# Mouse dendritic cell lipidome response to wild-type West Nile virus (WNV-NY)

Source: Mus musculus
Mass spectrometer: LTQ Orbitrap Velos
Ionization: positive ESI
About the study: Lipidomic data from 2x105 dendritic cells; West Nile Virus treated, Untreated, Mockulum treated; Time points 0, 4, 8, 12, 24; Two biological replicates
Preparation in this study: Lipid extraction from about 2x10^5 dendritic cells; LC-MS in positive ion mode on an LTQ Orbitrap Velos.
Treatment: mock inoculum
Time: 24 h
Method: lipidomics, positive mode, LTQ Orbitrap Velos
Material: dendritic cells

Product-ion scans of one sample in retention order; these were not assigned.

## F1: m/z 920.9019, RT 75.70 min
strong (>30%): 507.5665 636.6176 649.7954 663.6410 664.7653 668.2738 669.3242 891.8551 904.0243
medium (5-30%): 521.3317

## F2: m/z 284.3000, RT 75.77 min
strong (>30%): 249.2440 266.2170 267.2302
medium (5-30%): 151.1300 186.1403 248.2726 256.3072
weak (<5%): 102.1335 163.8336 228.2143

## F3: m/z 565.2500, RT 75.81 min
strong (>30%): 281.2877 309.3438 327.3513 509.2537 547.6593
medium (5-30%): 271.2450 282.2545 299.2943 310.3715 335.2699

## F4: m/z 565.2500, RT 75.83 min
strong (>30%): 281.2657 309.3125 509.2122
medium (5-30%): 271.1545 282.2433 299.2997 310.3572 327.3699 335.1867 547.5918

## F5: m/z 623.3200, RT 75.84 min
strong (>30%): 434.1607 623.3220
medium (5-30%): 147.1179 433.1577 435.1633
weak (<5%): 148.1214 244.9995 295.1127 377.0944 378.0974

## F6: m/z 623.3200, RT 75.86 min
strong (>30%): 417.1752 567.2768
medium (5-30%): 336.1724 361.1068 433.1830 434.1599 435.2103 510.2416 511.2073 566.3083

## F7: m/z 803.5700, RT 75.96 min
strong (>30%): 219.1696 220.1521 785.8962 786.5735
medium (5-30%): 221.2315 709.2593 730.4659 768.1154 785.1067 787.3680

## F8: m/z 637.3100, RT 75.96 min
strong (>30%): 525.1844 581.2479
medium (5-30%): 337.0262 393.0896 637.3090
weak (<5%): 147.1179 469.1233

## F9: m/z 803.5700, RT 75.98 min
strong (>30%): 219.0957 220.0899 785.9530 786.7323
medium (5-30%): 203.0203 221.1667 709.0126 766.8572 768.6339 784.7979

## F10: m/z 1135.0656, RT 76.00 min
strong (>30%): 833.8044 861.8137
medium (5-30%): 889.8741
weak (<5%): 721.8204 749.7438 777.7777 1116.4691 1117.4347

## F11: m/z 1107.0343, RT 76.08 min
strong (>30%): 805.7334 833.7944 861.8815
medium (5-30%): 451.5410 693.7035 721.7389 749.7736 889.8632 903.9120 1089.0183

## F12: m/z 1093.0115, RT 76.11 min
strong (>30%): 451.4517 479.5206 507.5277 595.4979 623.5127 651.6978 707.7745 735.7823 749.8687 819.8436

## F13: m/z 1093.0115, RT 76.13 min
strong (>30%): 423.4375 451.4995 507.5863 651.7396 679.7192 707.7823 777.7689 791.8682 805.8643 819.8649

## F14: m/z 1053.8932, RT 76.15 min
strong (>30%): 419.2227 431.3039 487.4316 755.7233 783.7148 1017.8298 1036.0255
medium (5-30%): 475.2851 701.7302 1000.4012

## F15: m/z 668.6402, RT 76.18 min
strong (>30%): 114.1164 140.0548 144.1207 283.2626 284.9289 398.1996 420.6818 470.2050 537.4705 549.2041

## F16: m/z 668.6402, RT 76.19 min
strong (>30%): 369.2526 623.1509 650.6219 651.5945
medium (5-30%): 333.8587 415.1031 416.1839 416.9017 578.5516 608.6584

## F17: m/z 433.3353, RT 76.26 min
strong (>30%): 85.0806 127.0200 141.1350 149.0575 275.0640 289.1087 293.2847 320.9012
medium (5-30%): 307.2693 322.8802

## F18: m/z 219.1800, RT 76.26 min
strong (>30%): 141.0016 219.1760
medium (5-30%): 95.0500 105.0457

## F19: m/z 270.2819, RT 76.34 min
strong (>30%): 158.1592 270.2833
medium (5-30%): 210.0943 235.1230 252.2523 253.1425
weak (<5%): 113.0769 212.2405 220.2648 234.0912

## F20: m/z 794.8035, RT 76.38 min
strong (>30%): 325.2865 353.3701 381.3415 395.4347 409.4394 423.4510 437.4533 451.4802 507.5199
medium (5-30%): 465.5602

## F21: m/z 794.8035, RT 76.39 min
strong (>30%): 353.3427 381.3799 395.4654 409.4326 423.4443 437.5123 451.4579 479.5223 507.6649
medium (5-30%): 325.3670

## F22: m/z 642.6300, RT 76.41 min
strong (>30%): 624.4293 625.6151
medium (5-30%): 194.9969 369.4131 441.4440 455.3862 543.4871 586.4797 607.5257 626.8121

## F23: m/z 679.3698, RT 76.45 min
strong (>30%): 661.4869 662.5466
medium (5-30%): 282.3073 423.5186 459.4952 484.0736 587.6711 620.6920 623.4362 664.5264

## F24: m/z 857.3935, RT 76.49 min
strong (>30%): 195.0885 796.5775 829.9071 839.0483 839.9850
medium (5-30%): 437.5139 514.5791 798.0474 822.0190 822.6700

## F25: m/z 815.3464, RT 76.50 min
strong (>30%): 184.0748 195.0377
medium (5-30%): 116.9690 148.1670 379.2803 456.4211 541.7551 542.1863 773.0652 780.4393

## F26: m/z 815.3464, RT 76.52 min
strong (>30%): 194.9689 797.0165 797.8121
medium (5-30%): 184.0656 729.8972 755.4111 779.7147 784.1366 788.0154 806.1863

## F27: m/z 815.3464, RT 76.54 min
strong (>30%): 195.0044
medium (5-30%): 686.4785 796.9728 797.8904
weak (<5%): 184.1827 552.5969 630.3475 656.7351 703.1534 779.7446

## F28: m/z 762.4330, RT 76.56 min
strong (>30%): 621.3600
medium (5-30%): 184.0369 433.2113 507.2844 510.2695 689.8248 744.1224 745.0018 745.9417 753.4772

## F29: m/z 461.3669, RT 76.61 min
strong (>30%): 99.0573 141.0983 289.0825 303.0812 307.2434 321.2343
medium (5-30%): 149.0600 444.4685
weak (<5%): 83.0318 166.8576

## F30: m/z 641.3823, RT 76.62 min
strong (>30%): 95.0865 109.1022 205.7759 228.2352 282.7933 356.7689 504.4634 520.0356

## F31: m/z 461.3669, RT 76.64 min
strong (>30%): 99.0674 141.1116 155.1610 289.0746 303.2554 307.1937
medium (5-30%): 149.0734 321.1803 443.4026 444.3003

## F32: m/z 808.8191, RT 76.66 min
strong (>30%): 395.3422 423.3933 451.4088 479.4826
medium (5-30%): 339.2967 367.3310 437.4992 465.4856 507.5920 535.5054

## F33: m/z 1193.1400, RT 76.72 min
strong (>30%): 890.9386 891.8995 919.9357
medium (5-30%): 889.9541 918.9578
weak (<5%): 892.9359 918.0404

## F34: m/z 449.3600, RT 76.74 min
strong (>30%): 85.1002 141.0802 142.1670 290.1729 291.1732 309.2310 431.3839
medium (5-30%): 143.1882 289.1335 308.2015

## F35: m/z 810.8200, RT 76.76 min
strong (>30%): 368.3971 424.4958 425.3878 452.4433 453.5306 508.6186 537.5901
medium (5-30%): 396.3984 523.5554 551.4824

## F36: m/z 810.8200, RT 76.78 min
strong (>30%): 396.4198 423.4677 424.4651 425.5119 452.5269 453.5346 480.5633 537.5250 551.6187 793.5557

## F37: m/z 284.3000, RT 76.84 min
strong (>30%): 249.2220 266.2231 267.1805 284.3040
medium (5-30%): 158.1423 178.0585 248.2864 256.2587
weak (<5%): 151.1827 165.1546

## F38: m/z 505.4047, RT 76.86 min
strong (>30%): 487.4954 488.3477
medium (5-30%): 235.2337 253.0508 255.3149 280.9513 347.0184 460.2696 478.3868 496.9394

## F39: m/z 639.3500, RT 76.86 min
strong (>30%): 583.2537
medium (5-30%): 483.4669 498.0223 526.1898 527.1935 582.2505

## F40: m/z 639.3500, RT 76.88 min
strong (>30%): 582.6196 583.3793 622.3722
medium (5-30%): 283.3000 433.2050 527.2592 584.4366 605.6851 621.6539
weak (<5%): 579.4214

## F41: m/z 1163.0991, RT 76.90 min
strong (>30%): 861.8750 889.8573
medium (5-30%): 423.4729 479.4979 749.7473 777.8362 847.8683 875.8702 917.9390
weak (<5%): 451.5175

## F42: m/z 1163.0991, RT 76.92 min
strong (>30%): 861.8833 889.9250
medium (5-30%): 721.7634 749.6664 777.8658 833.7280 847.9554 875.9885 918.0651
weak (<5%): 805.9059

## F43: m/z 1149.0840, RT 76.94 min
strong (>30%): 451.5343 735.7854 763.8105 847.9152 861.8729 876.0228
medium (5-30%): 535.6028 679.6495 833.8469 889.8827

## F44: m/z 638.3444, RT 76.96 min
strong (>30%): 582.2505
medium (5-30%): 393.0906 394.0934 525.1832 526.1873 581.2465
weak (<5%): 337.0264 470.1208

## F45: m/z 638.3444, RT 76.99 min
strong (>30%): 582.2580
medium (5-30%): 581.3276 583.2966 620.6490 621.3726
weak (<5%): 526.2186

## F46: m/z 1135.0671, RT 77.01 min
strong (>30%): 833.8378 861.8296 889.8628
medium (5-30%): 721.7848 749.7186 918.0017
weak (<5%): 479.4706 693.7023 805.7590 1117.1913

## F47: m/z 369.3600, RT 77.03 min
strong (>30%): 135.0346 161.0910 175.0894 189.2309 203.1309 233.2296 243.1612 259.2122 273.2738 287.2378

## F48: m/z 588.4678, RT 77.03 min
strong (>30%): 125.0999 128.1084 142.1244 151.0444 183.1174 218.1691 317.9747 400.9862 405.0929 413.2171

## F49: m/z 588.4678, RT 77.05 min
strong (>30%): 142.1220 554.5055 571.0878
medium (5-30%): 128.0903 450.5166 545.5759 546.3582 553.3534 555.5001 571.7411

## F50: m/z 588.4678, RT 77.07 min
strong (>30%): 142.1181 554.6395 570.3490 571.5000
medium (5-30%): 255.2689 461.5535 546.6040 552.7538 553.4592 572.6464

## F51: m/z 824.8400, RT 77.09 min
strong (>30%): 509.6632 537.5967 551.5378
medium (5-30%): 354.4014 410.4442 424.4926 438.4313 453.4973 480.5466 507.6112

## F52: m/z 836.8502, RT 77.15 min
strong (>30%): 423.4940 451.4483 479.5648
medium (5-30%): 367.4002 395.3657 409.3740 437.4904 465.5289 507.5706 563.6561

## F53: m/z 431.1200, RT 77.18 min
strong (>30%): 98.9852 208.9552
medium (5-30%): 210.9519 316.9291 320.9207 361.0296
weak (<5%): 104.0533 260.7963 343.0180 413.0851

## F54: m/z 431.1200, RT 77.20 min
strong (>30%): 237.0323 318.9270 320.8812
medium (5-30%): 208.9722 210.9260 343.0545 371.2835 375.2467 413.2101 414.1710

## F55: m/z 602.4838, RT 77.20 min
strong (>30%): 100.9643 115.9418 127.1035 249.9969 314.1705 419.6772 492.0278

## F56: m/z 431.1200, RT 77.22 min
strong (>30%): 237.1301 318.9596 320.9347
medium (5-30%): 208.9727 211.0554 321.9368 343.0635 371.2929 375.3151 413.3728

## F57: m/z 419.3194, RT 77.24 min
strong (>30%): 127.1702 149.0358 275.1345 401.4745
medium (5-30%): 141.1252 261.1695 289.2137 293.1859 363.2655 402.2899

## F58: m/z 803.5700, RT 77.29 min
strong (>30%): 219.1918 220.2019 786.3984
medium (5-30%): 221.1810 549.7477 618.1655 710.3560 730.6354 785.0793 787.2212

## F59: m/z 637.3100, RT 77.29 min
strong (>30%): 581.2479 637.3098
medium (5-30%): 393.0898 525.1843

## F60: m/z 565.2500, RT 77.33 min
strong (>30%): 281.2229 309.2934 509.1818
medium (5-30%): 282.2551 299.2516 310.3861 327.3039 335.0541 453.1254 547.4837

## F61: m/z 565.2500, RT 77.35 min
strong (>30%): 281.2824 309.3141 335.3067 509.2418 547.5131
medium (5-30%): 271.2958 282.3310 310.3685 327.3976 548.4022

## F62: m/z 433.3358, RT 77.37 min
strong (>30%): 85.0861 127.0952 141.0921 275.1186 289.1130 293.1971 320.8956
medium (5-30%): 99.1374 149.0252 307.1733

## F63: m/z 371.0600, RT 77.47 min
strong (>30%): 259.1696 328.9891 355.0802
medium (5-30%): 129.0072 146.9975 194.9751 241.0853 295.0457 310.9580 353.0732

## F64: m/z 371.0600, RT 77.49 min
strong (>30%): 259.2410 328.9825 355.0904
medium (5-30%): 129.0416 147.0390 195.0616 241.1118 294.9881 310.9860 353.1412

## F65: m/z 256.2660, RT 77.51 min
strong (>30%): 180.0516 196.1439 238.2376 239.1788
medium (5-30%): 86.0501 127.0867 142.1111 143.0857 144.1198 210.1196

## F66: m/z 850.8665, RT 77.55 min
strong (>30%): 381.3769 409.4094 423.4522 437.4977 451.4786 465.4985 479.5080 493.5204 507.5679 535.6857

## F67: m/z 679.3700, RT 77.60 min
strong (>30%): 661.7015 662.5968
medium (5-30%): 315.2418 317.2716 424.3175 445.4997 535.5522 551.5647 574.4610 618.6653

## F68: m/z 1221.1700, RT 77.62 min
strong (>30%): 918.9662 919.9216
medium (5-30%): 917.9403 969.9170
weak (<5%): 891.0096 891.9712 947.9530 1203.3693

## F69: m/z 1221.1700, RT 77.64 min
strong (>30%): 918.9633 919.9678
medium (5-30%): 918.0558 969.8693
weak (<5%): 863.8613 890.8811 892.0590 921.0673 948.0343 1203.4904

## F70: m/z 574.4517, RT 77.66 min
strong (>30%): 128.1104 574.4568
medium (5-30%): 292.3251 292.9942 434.2855 447.4330 538.5757 539.3361 556.5097 557.4122

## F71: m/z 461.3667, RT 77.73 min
strong (>30%): 141.0940 155.1356 289.0818 303.0718 307.2383
medium (5-30%): 99.1161 148.9746 321.1668 425.2467 443.4028

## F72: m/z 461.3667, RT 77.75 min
strong (>30%): 141.1054 155.1215 289.1231 303.2125 307.1980 321.3149
medium (5-30%): 148.9809 166.8950 443.3810
weak (<5%): 444.3315

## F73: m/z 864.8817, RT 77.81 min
strong (>30%): 451.4621 479.5254
medium (5-30%): 465.4825 493.6603 535.5698 591.7062 847.7822
weak (<5%): 521.6968 565.7025 846.6272

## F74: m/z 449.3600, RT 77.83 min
strong (>30%): 85.0866 141.0385 142.1036 289.0477 290.1653 291.0929 308.3035 309.2368 431.3373
medium (5-30%): 99.0799

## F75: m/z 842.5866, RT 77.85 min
strong (>30%): 492.6776 558.2051 662.9543 713.0431 737.8407 823.9813 824.7640
medium (5-30%): 714.1107 769.5795 785.0675

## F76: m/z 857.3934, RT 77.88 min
strong (>30%): 195.0441 759.7737 800.1571 813.6807 815.5696 838.9379 839.7615 840.7026
medium (5-30%): 671.4727 795.8384

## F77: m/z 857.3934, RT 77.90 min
strong (>30%): 838.8441 839.8070
medium (5-30%): 195.0222 385.2701 674.8777 782.2714 797.2722 803.6738 815.8059 848.6250

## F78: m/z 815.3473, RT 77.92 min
strong (>30%): 184.0249 195.0892 769.8564 796.9359 797.6045 798.3951
medium (5-30%): 451.2907 621.4689 753.6517 755.7716

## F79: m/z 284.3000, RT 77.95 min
strong (>30%): 266.2912 267.3001
medium (5-30%): 158.1402 248.2899 256.2747
weak (<5%): 109.0980 127.1601 170.1518 172.2233 178.2091

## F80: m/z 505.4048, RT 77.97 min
strong (>30%): 487.3617 488.3100
medium (5-30%): 189.1548 227.1954 253.2797 431.4178 449.4079 450.5103 469.3734 478.2877

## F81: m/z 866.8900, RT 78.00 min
strong (>30%): 382.4626 396.4819 453.4860 479.5111 480.5662 508.6987 509.7546 536.9064
medium (5-30%): 395.4514 831.8055

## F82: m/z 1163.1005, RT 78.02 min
strong (>30%): 861.9094 889.9156
medium (5-30%): 918.0123
weak (<5%): 1104.9054

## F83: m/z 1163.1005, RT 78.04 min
strong (>30%): 861.8661 889.8771
medium (5-30%): 918.0352
weak (<5%): 696.1078 875.8751 890.7937

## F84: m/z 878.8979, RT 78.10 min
strong (>30%): 409.4370 423.4583 479.5544 493.6776 507.6540 521.6736 535.5295 577.6875
medium (5-30%): 607.8048 621.8681

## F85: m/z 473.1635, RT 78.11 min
strong (>30%): 195.0378
medium (5-30%): 116.9691 206.0533 229.1035 237.0858 249.0822 250.0366 266.1997 309.8255 448.2007

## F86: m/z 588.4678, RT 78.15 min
strong (>30%): 142.1208 571.5057
medium (5-30%): 386.1305 439.3120 496.3302 526.4158 544.4717 552.3943 570.4290 579.9262

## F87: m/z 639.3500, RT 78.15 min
strong (>30%): 583.2527
medium (5-30%): 104.0555 246.9620 300.9121 309.3478 335.0959 410.6996 526.1837 527.1917 582.2561

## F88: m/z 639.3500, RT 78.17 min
strong (>30%): 583.2687 622.3777
medium (5-30%): 357.0544 433.2235 527.4666 582.2074 584.0438 605.6113 621.3773
weak (<5%): 443.4799

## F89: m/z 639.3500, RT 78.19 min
strong (>30%): 583.3260
medium (5-30%): 195.0320 387.1398 433.1611 581.4054 582.4460 621.3947 622.3438
weak (<5%): 495.1006 577.5519

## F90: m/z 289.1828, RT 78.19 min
strong (>30%): 172.9731 174.9158
medium (5-30%): 116.9098 121.0289 125.0009 144.9417 162.9739 190.9857 224.9675 229.0351

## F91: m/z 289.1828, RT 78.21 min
strong (>30%): 229.0569 271.3080
medium (5-30%): 106.1458 163.0356 177.0985 225.0877 231.1424 233.2375 247.1631 262.8711

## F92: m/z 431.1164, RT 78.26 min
strong (>30%): 98.9850
medium (5-30%): 195.0381 208.9545 210.9516 316.9283 361.0279 413.0816
weak (<5%): 97.8523 173.9400 290.9669

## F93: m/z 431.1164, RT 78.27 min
strong (>30%): 237.0362 318.9664 320.9840 343.0738 375.2255 413.2516
medium (5-30%): 208.8149 371.1615 412.4852 414.2350

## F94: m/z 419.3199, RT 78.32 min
strong (>30%): 127.1104 261.0726 275.1567 289.0940 293.3084 401.3807
medium (5-30%): 141.1133 148.9434 193.0291 402.3232

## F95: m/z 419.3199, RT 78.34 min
strong (>30%): 85.1186 127.1628 275.1830 293.1776 401.2042
medium (5-30%): 148.9554 261.2480 289.0642 359.1448 402.2202

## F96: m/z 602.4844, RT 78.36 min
strong (>30%): 156.1620 546.6319 584.5732 585.4558
medium (5-30%): 142.0185 295.2030 340.3970 410.4412 433.4212 567.5305

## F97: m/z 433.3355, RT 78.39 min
strong (>30%): 98.9852 149.0246
medium (5-30%): 147.1176 210.9523 244.9990 377.0912
weak (<5%): 208.9537 320.0968 346.9144 429.2996

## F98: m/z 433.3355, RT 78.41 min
strong (>30%): 85.0690 127.0806 141.1110 275.1696 289.1342
medium (5-30%): 293.2371 307.2910 321.0019 322.9421 415.3784

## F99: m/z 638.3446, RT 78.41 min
strong (>30%): 582.2509
medium (5-30%): 393.0899 394.0934 525.1824 526.1874 581.2476
weak (<5%): 337.0295 470.1208

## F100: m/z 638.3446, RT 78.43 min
strong (>30%): 582.2603
medium (5-30%): 581.2193 620.5375 621.3788
weak (<5%): 526.0543 583.3107

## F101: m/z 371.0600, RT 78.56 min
strong (>30%): 195.0378
medium (5-30%): 116.9690 268.9521 310.9993 329.0100 371.0575
weak (<5%): 118.9847 159.0164 192.8992 353.0468

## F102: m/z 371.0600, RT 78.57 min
strong (>30%): 329.0357
medium (5-30%): 129.0154 147.0170 195.0528 241.2466 259.2252 295.0386 311.0401 353.1226 355.1216

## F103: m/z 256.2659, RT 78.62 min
strong (>30%): 196.2252 224.2711 238.2249 239.2473
medium (5-30%): 177.9340 180.0360 199.0499 214.1508 215.0061 228.2739

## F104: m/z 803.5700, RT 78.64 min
strong (>30%): 219.1695 220.1346 786.5422
medium (5-30%): 204.0072 221.2501 587.5214 709.3488 710.2520 730.1515 785.5330

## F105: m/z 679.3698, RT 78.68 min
strong (>30%): 661.6257 662.5729
medium (5-30%): 253.1117 361.1853 519.5763 587.5927 605.4689 607.5648 619.8024 623.4355

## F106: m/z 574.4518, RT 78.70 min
strong (>30%): 128.0834 293.1009 447.4847 514.3693 556.5834 557.4954
medium (5-30%): 425.3417 434.2657 462.4333 538.5624

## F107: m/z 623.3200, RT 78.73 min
strong (>30%): 117.0111 623.3229
medium (5-30%): 272.2117 353.1905 361.0998 417.1629 433.1589 434.1617 435.1635 511.1957

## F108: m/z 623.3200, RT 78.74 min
strong (>30%): 417.1521 567.2997
medium (5-30%): 337.1600 361.1274 510.3331 511.2289 566.1884
weak (<5%): 336.2094 434.1935 435.2769

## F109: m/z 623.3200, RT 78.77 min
strong (>30%): 417.1861 567.3746
medium (5-30%): 361.1709 510.2080 511.3465 566.1287 605.6390
weak (<5%): 272.2007 335.2309 429.1284

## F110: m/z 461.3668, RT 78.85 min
strong (>30%): 141.0510 289.0649 303.1163 307.1854
medium (5-30%): 149.0583 167.0051 321.1899 443.5268 444.3941
weak (<5%): 425.1449

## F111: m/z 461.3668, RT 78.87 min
strong (>30%): 85.1100 99.1264 141.0669 155.1228 289.1701 303.1859 307.2666 321.1554
medium (5-30%): 149.0125 443.4570

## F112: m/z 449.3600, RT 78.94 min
strong (>30%): 141.0739 142.0744 289.1136 290.1708 291.1387 308.1691 309.2548 431.3843
medium (5-30%): 307.2326 432.2750

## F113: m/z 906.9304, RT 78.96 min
strong (>30%): 283.1931 349.1541 465.3755 466.7220 789.9521 851.0558 871.2361 889.1396
medium (5-30%): 836.7970 861.9396

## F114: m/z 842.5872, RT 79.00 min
strong (>30%): 493.6674 515.7014 585.3687 636.6210 781.7043 786.1473 805.5282 807.6733 824.1283 824.9497

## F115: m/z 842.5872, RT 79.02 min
strong (>30%): 571.5162 587.5891 667.5062 694.7460 740.5582 746.8673 787.4694 824.0211 824.9542 825.5719

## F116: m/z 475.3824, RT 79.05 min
strong (>30%): 289.1341 307.2719 457.3268
medium (5-30%): 141.1354 303.1905 321.2769 403.3395 415.1975 419.3866 458.4501

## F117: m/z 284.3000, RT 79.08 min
strong (>30%): 249.2550 266.2601 267.2477
medium (5-30%): 158.1431 248.2460
weak (<5%): 88.1079 185.2371 210.1906 214.2558 228.2130

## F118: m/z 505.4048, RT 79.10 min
strong (>30%): 487.4540 488.3712 505.4092
medium (5-30%): 223.1758 235.1030 283.1931 445.3754 447.2733 478.2893 497.1692
